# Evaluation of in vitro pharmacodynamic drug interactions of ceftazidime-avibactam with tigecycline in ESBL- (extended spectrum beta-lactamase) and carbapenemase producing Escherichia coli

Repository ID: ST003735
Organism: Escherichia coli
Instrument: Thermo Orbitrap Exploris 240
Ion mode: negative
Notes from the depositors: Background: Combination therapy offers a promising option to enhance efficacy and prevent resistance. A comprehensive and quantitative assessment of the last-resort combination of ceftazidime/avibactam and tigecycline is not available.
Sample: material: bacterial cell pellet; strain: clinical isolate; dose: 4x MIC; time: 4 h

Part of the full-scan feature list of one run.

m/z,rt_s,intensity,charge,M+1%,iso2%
333.872,371,3.5e5,1,9,75
180.813,371,3.3e5,-,-,-
331.874,371,1.9e5,-,-,-
154.060,371,1.0e5,-,-,-
165.895,371,1.0e5,-,-,-
172.832,372,3.6e5,-,-,-
202.029,372,1.5e5,-,-,-
337.868,372,9.6e4,-,-,-
182.811,372,9.3e4,-,-,-
282.085,373,1.0e6,1,12,-
345.081,373,9.0e4,-,-,-
179.038,374,1.2e5,-,-,-
132.868,375,7.6e5,-,-,-
73.030,375,4.7e5,-,-,-
312.047,375,1.2e5,-,-,-
346.027,375,9.4e4,-,-,-
291.099,375,8.4e4,-,-,-
288.918,375,7.6e4,-,-,-
89.025,376,1.2e6,-,-,-
134.865,376,4.4e5,-,-,-
293.917,376,2.7e5,-,-,-
296.069,376,2.3e5,-,-,-
252.035,376,2.2e5,-,-,-
153.061,376,1.8e5,-,-,-
281.911,376,1.2e5,-,-,-
235.954,376,9.8e4,-,-,-
105.051,376,9.8e4,-,-,-
316.941,376,8.9e4,-,-,-
155.057,376,8.5e4,-,-,-
289.922,376,1.5e6,1,7,46
287.925,376,1.2e6,-,-,-
132.868,376,9.0e5,-,-,-
153.054,376,4.7e5,-,-,-
239.035,376,3.8e5,-,-,-
331.105,376,2.5e5,-,-,-
356.172,376,2.2e5,1,16,-
136.863,376,2.2e5,-,-,-
347.079,376,1.4e5,-,-,-
283.908,376,1.4e5,-,-,-
391.114,376,9.5e4,-,-,-
148.044,377,9.5e5,1,6,5
236.061,377,5.3e5,-,-,-
194.878,377,9.1e4,-,-,-
162.940,377,8.7e4,-,-,-
314.944,377,8.6e4,-,-,-
212.016,378,1.3e5,-,-,-
134.866,378,4.1e5,-,-,-
281.099,378,3.0e5,1,11,-
255.009,378,8.1e4,-,-,-
132.868,379,7.6e5,-,-,-
218.104,379,6.4e5,1,12,-
132.057,380,7.5e4,-,-,-
73.030,381,5.0e5,-,-,-
89.024,382,1.8e6,1,3,-
132.868,382,6.7e5,-,-,-
136.863,382,1.7e5,-,-,-
197.852,383,2.0e6,-,-,-
141.017,383,1.9e6,-,-,-
197.852,385,2.2e6,-,-,-
199.849,385,5.4e5,-,-,-
61.018,385,2.1e6,-,-,-
73.030,385,5.1e5,-,-,-
195.855,386,1.8e6,-,-,-
174.829,386,1.5e6,-,-,-
132.868,386,5.8e5,-,-,-
200.850,386,9.7e4,1,23,-
141.017,387,1.9e6,-,-,-
156.991,387,5.9e5,-,-,-
198.853,387,1.4e5,-,-,-
61.018,388,2.2e6,-,-,-
201.848,388,3.5e5,-,-,-
173.831,388,3.9e5,-,-,-
199.851,389,3.3e5,-,-,-
175.829,389,1.1e5,-,-,-
136.863,390,1.5e5,-,-,-
197.852,391,2.1e6,-,-,-
195.855,391,1.7e6,-,-,-
171.834,391,4.0e5,-,-,-
132.868,391,5.6e5,-,-,-
176.826,391,5.4e5,-,-,-
61.018,392,2.0e6,-,-,-
187.109,392,1.0e5,-,-,-
328.046,392,1.0e5,1,19,-
217.120,393,8.1e4,-,-,-
61.018,394,2.1e6,-,-,-
106.041,394,1.9e5,-,-,-
160.062,394,8.6e4,-,-,-
187.861,394,7.4e4,-,-,-
73.030,395,5.8e5,-,-,-
61.018,395,2.0e6,-,-,-
180.924,395,1.0e5,-,-,-
61.018,396,2.1e6,-,-,-
223.799,396,1.0e5,-,-,-
141.017,397,1.8e6,-,-,-
61.018,398,2.1e6,-,-,-
221.801,398,1.1e5,-,-,-
73.030,398,6.1e5,-,-,-
61.018,399,2.1e6,-,-,-
121.089,399,3.5e5,-,-,-
141.017,401,1.7e6,-,-,-
127.001,401,2.0e5,-,-,-
132.868,401,5.4e5,-,-,-
121.089,404,1.3e6,-,-,-
132.868,404,5.8e5,-,-,-
146.966,405,1.3e6,-,-,-
179.038,405,9.9e4,-,-,-
288.193,405,4.2e5,1,15,-
264.149,405,2.5e5,1,13,30
291.168,405,1.6e5,1,13,-
116.072,406,9.4e5,-,-,-
73.030,406,6.6e5,-,-,-
61.018,407,2.1e6,-,-,-
65.015,409,1.5e5,-,-,-
61.018,410,2.1e6,-,-,-
213.125,410,4.1e5,1,10,11
141.017,410,1.4e6,-,-,-
154.058,410,3.8e5,-,-,-
146.966,411,1.4e6,-,-,-
89.025,411,9.1e5,-,-,-
251.060,411,8.2e4,-,-,-
121.030,412,4.7e5,1,8,-
121.087,412,1.9e5,-,-,-
121.085,412,7.3e4,-,-,-
61.018,413,2.1e6,-,-,-
146.966,414,1.5e6,-,-,-
73.030,414,6.8e5,-,-,-
121.091,414,8.5e4,-,-,-
132.868,415,5.6e5,-,-,-
203.092,415,3.2e5,-,-,-
198.075,415,7.3e4,-,-,-
136.892,415,2.7e5,-,-,-
219.066,415,1.3e5,-,-,-
172.832,416,2.8e5,-,-,-
356.172,416,1.4e5,-,-,-
122.086,416,7.3e4,-,-,-
134.895,416,8.5e5,-,-,-
73.030,416,7.0e5,-,-,-
120.085,416,4.9e5,-,-,-
179.047,416,8.6e4,-,-,-
194.906,418,1.8e5,-,-,-
135.895,418,1.1e5,-,-,-
116.929,418,1.0e5,-,-,-
61.018,418,2.0e6,-,-,-
119.947,418,1.5e5,-,-,-
168.836,419,2.0e6,-,-,-
60.018,420,1.0e5,-,-,-
209.949,420,5.4e5,1,14,13
167.837,420,2.4e5,-,-,-
169.834,420,2.2e5,-,-,-
165.838,420,2.0e5,-,-,-
190.860,420,1.3e5,-,-,-
171.066,421,7.5e5,1,7,-
210.932,421,1.6e5,-,-,-
208.935,421,4.0e5,-,-,-
286.912,421,2.3e5,-,-,-
136.863,421,1.9e5,-,-,-
65.015,421,1.7e5,-,-,-
187.109,421,1.4e5,-,-,-
232.925,421,1.4e5,-,-,-
235.954,421,1.3e5,-,-,-
250.982,421,1.2e5,-,-,-
313.931,421,1.2e5,1,18,17
172.958,421,1.0e5,-,-,-
288.909,421,9.2e4,-,-,-
221.801,421,8.2e4,-,-,-
168.836,422,1.9e6,-,-,-
163.841,422,2.0e5,-,-,-
109.041,422,1.3e5,-,-,-
132.057,422,9.6e4,-,-,-
173.083,422,8.6e4,-,-,-
163.908,422,8.2e4,-,-,-
61.018,423,1.9e6,-,-,-
106.041,423,1.6e5,-,-,-
167.835,423,7.3e4,-,-,-
156.991,423,6.1e5,-,-,-
158.939,423,9.3e4,-,-,-
192.857,423,7.3e4,-,-,-
187.010,425,1.4e5,-,-,-
156.991,425,7.5e5,-,-,-
132.868,425,6.8e5,-,-,-
171.068,425,7.4e4,-,-,-
141.017,426,2.1e6,-,-,-
136.863,426,1.7e5,-,-,-
61.018,426,2.1e6,-,-,-
116.072,427,5.3e5,-,-,-
156.991,429,8.7e5,-,-,-
179.038,429,1.4e5,-,-,-
171.834,429,4.0e5,-,-,-
173.831,430,3.8e5,-,-,-
136.863,430,1.8e5,-,-,-
267.146,430,1.3e5,1,17,-
201.076,431,1.6e5,-,-,-
212.033,431,8.5e4,-,-,-
132.057,431,7.2e4,-,-,-
132.868,431,7.7e5,-,-,-
196.059,431,1.6e5,-,-,-
217.050,432,9.4e4,-,-,-
254.937,433,6.8e5,1,6,-
249.920,433,6.1e5,1,7,-
252.940,433,5.1e5,-,-,-
247.923,433,5.0e5,1,7,-
137.105,433,4.9e5,-,-,-
231.979,433,9.0e4,-,-,-
61.018,433,2.0e6,-,-,-
202.026,433,3.4e5,-,-,-
242.967,433,2.0e5,-,-,-
261.085,433,1.4e5,1,20,18
118.070,434,1.4e5,-,-,-
258.933,434,1.1e5,-,-,-
253.916,434,1.1e5,-,-,-
194.878,434,1.1e5,-,-,-
277.120,434,9.4e4,1,21,-
192.881,434,7.6e4,-,-,-
256.934,434,2.6e5,-,-,-
251.918,434,2.4e5,-,-,-
256.068,434,1.3e5,-,-,-
179.038,434,1.0e5,-,-,-
217.003,435,1.3e6,-,-,-
197.852,436,1.1e6,-,-,-
195.855,436,8.6e5,-,-,-
146.966,436,8.4e5,-,-,-
240.970,436,3.6e5,-,-,-
234.976,436,2.9e5,1,8,40
199.849,436,2.6e5,1,17,74
244.965,436,1.5e5,-,-,-
232.976,436,9.2e4,-,-,-
173.831,436,6.4e5,-,-,-
156.991,437,9.6e5,1,5,-
203.023,437,4.0e5,1,8,-
229.083,437,1.9e5,-,-,-
199.851,437,1.8e5,-,-,-
242.927,437,1.2e5,-,-,-
86.000,437,7.9e4,-,-,-
202.029,438,1.7e5,-,-,-
283.029,438,1.3e5,-,-,-
249.941,438,9.1e4,-,-,-
244.924,438,8.3e4,-,-,-
235.974,438,4.5e5,-,-,-
261.893,438,3.1e5,-,-,-
365.896,438,2.5e5,-,-,-
367.893,438,2.5e5,-,-,-
172.842,438,1.8e5,-,-,-
299.866,438,1.7e5,-,-,-
263.890,438,1.7e5,-,-,-
247.944,438,1.4e5,-,-,-
218.007,438,1.0e5,-,-,-
369.890,438,9.1e4,-,-,-
61.018,439,2.3e6,-,-,-
134.865,439,7.0e5,-,-,-
201.802,439,6.6e5,-,-,-
193.816,439,3.9e5,-,-,-
125.901,439,1.2e5,-,-,-
158.989,439,7.9e4,-,-,-
132.868,439,1.4e6,-,-,-
153.869,439,9.5e5,-,-,-
155.866,439,5.9e5,-,-,-
187.861,439,3.8e5,-,-,-
189.858,439,2.1e5,-,-,-
190.859,439,1.8e5,-,-,-
166.833,439,1.3e5,-,-,-
192.856,439,1.1e5,-,-,-
157.863,439,9.7e4,-,-,-
186.864,439,7.8e4,-,-,-
172.801,439,7.5e4,-,-,-
218.922,439,7.3e4,-,-,-
61.018,440,2.2e6,-,-,-
134.895,440,1.6e6,-,-,-
175.828,440,4.5e5,-,-,-
136.892,440,4.4e5,-,-,-
136.863,440,3.4e5,-,-,-
178.823,440,2.2e5,-,-,-
135.895,440,1.8e5,-,-,-
154.869,440,1.4e5,-,-,-
172.862,440,1.2e5,-,-,-
172.826,440,1.2e5,-,-,-
96.970,440,8.8e4,-,-,-
138.860,440,7.4e4,-,-,-
189.862,441,4.2e5,-,-,-
171.066,441,1.8e5,-,-,-
191.859,441,1.7e5,-,-,-
193.854,441,9.7e4,-,-,-
216.925,441,7.8e4,-,-,-
257.819,441,2.3e6,-,-,-
174.827,441,1.3e6,-,-,-
259.816,441,7.7e5,-,-,-
219.846,441,2.7e5,-,-,-
297.869,441,1.9e5,-,-,-
221.843,441,1.8e5,-,-,-
169.834,441,1.8e5,-,-,-
256.822,441,1.6e5,-,-,-
169.832,441,1.5e5,-,-,-
253.827,441,1.5e5,-,-,-
206.975,441,1.4e5,-,-,-
258.819,441,1.3e5,-,-,-
203.104,441,1.1e5,-,-,-
261.813,441,9.1e4,-,-,-
300.749,441,7.3e4,-,-,-
128.892,442,2.3e6,-,-,-
141.017,442,1.4e6,-,-,-
159.906,442,1.1e6,1,9,9
166.835,442,1.1e6,-,-,-
186.925,442,3.7e5,-,-,-
194.906,442,2.7e5,-,-,-
179.956,442,1.7e5,1,16,53
170.802,442,9.3e4,-,-,-
132.887,443,9.1e5,-,-,-
212.996,443,8.2e4,-,-,-
207.979,443,8.0e4,-,-,-
131.890,444,3.8e5,-,-,-
94.925,446,6.5e5,-,-,-
164.840,446,2.3e6,-,-,-
132.887,446,1.5e6,1,10,14
152.937,446,3.4e5,1,13,80
144.870,447,1.6e5,-,-,-
146.867,447,1.5e5,-,-,-
174.964,447,1.3e5,-,-,-
156.931,447,7.4e4,-,-,-
161.843,447,7.7e5,-,-,-
360.935,447,8.7e4,-,-,-
315.905,447,7.6e4,-,-,-
233.924,447,7.4e4,-,-,-
61.018,448,1.5e6,-,-,-
276.932,448,5.4e5,-,-,-
259.921,448,1.3e5,-,-,-
330.919,449,1.2e6,1,25,50
312.909,449,9.8e5,1,23,41
232.925,449,5.6e5,-,-,-
209.934,449,3.3e5,1,19,29
215.033,449,3.1e5,-,-,-
234.931,449,2.0e5,-,-,-
257.925,449,1.9e5,-,-,-
277.978,449,1.7e5,1,15,32
275.935,449,1.6e5,-,-,-
168.914,449,1.4e5,-,-,-
287.912,449,1.1e5,-,-,-
299.972,449,1.1e5,-,-,-
216.965,449,1.0e5,-,-,-
198.955,449,1.6e6,-,-,-
167.835,449,1.4e6,-,-,-
276.978,449,1.1e6,-,-,-
250.982,449,8.7e5,-,-,-
172.958,449,8.5e5,-,-,-
252.942,449,6.2e5,-,-,-
173.831,449,5.9e5,-,-,-
300.968,449,3.6e5,-,-,-
329.923,449,3.2e5,-,-,-
275.982,449,2.5e5,-,-,-
336.899,449,2.3e5,-,-,-
199.954,449,1.8e5,1,15,-
251.945,449,1.7e5,-,-,-
166.984,449,1.6e5,-,-,-
222.991,449,1.5e5,-,-,-
217.030,449,1.4e5,-,-,-
241.002,449,1.4e5,-,-,-
265.038,449,1.4e5,-,-,-
380.906,449,1.3e5,-,-,-
404.943,449,1.2e5,1,21,-
236.106,449,1.2e5,-,-,-
440.993,449,9.5e4,1,40,55
434.893,449,8.7e4,-,-,-
130.957,449,8.2e4,-,-,-
233.935,449,8.0e4,-,-,-
92.928,450,1.4e6,-,-,-
293.176,450,1.2e6,1,21,-
94.925,450,9.7e5,-,-,-
280.010,450,8.4e5,-,-,-
252.979,450,3.9e5,-,-,-
220.971,450,3.3e5,-,-,-
173.004,450,3.1e5,-,-,-
75.009,450,2.3e5,-,-,-
222.968,450,1.5e5,-,-,-
175.001,450,1.3e5,-,-,-
197.057,450,1.2e5,-,-,-
250.945,450,1.1e5,-,-,-
173.958,450,1.1e5,-,-,-
251.981,450,1.0e5,-,-,-
212.929,450,9.8e4,-,-,-
302.928,450,9.1e4,-,-,-
72.943,450,8.9e4,-,-,-
176.961,450,8.5e4,-,-,-
166.055,450,8.0e4,-,-,-
210.932,451,1.3e6,-,-,-
159.845,451,6.2e5,-,-,-
286.912,451,5.7e5,-,-,-
278.975,451,4.1e5,-,-,-
154.948,451,2.3e5,-,-,-
96.922,451,1.6e5,-,-,-
280.938,451,9.6e4,-,-,-
236.928,451,9.0e4,-,-,-
308.938,451,8.8e4,-,-,-
314.958,451,1.1e6,-,-,-
180.067,451,8.3e5,1,9,-
185.084,451,5.5e5,-,-,-
197.958,451,3.7e5,-,-,-
329.153,451,3.0e5,1,22,29
313.960,451,2.9e5,-,-,-
311.912,451,2.5e5,-,-,-
288.909,451,2.5e5,-,-,-
315.957,451,2.5e5,-,-,-
241.031,451,2.2e5,-,-,-
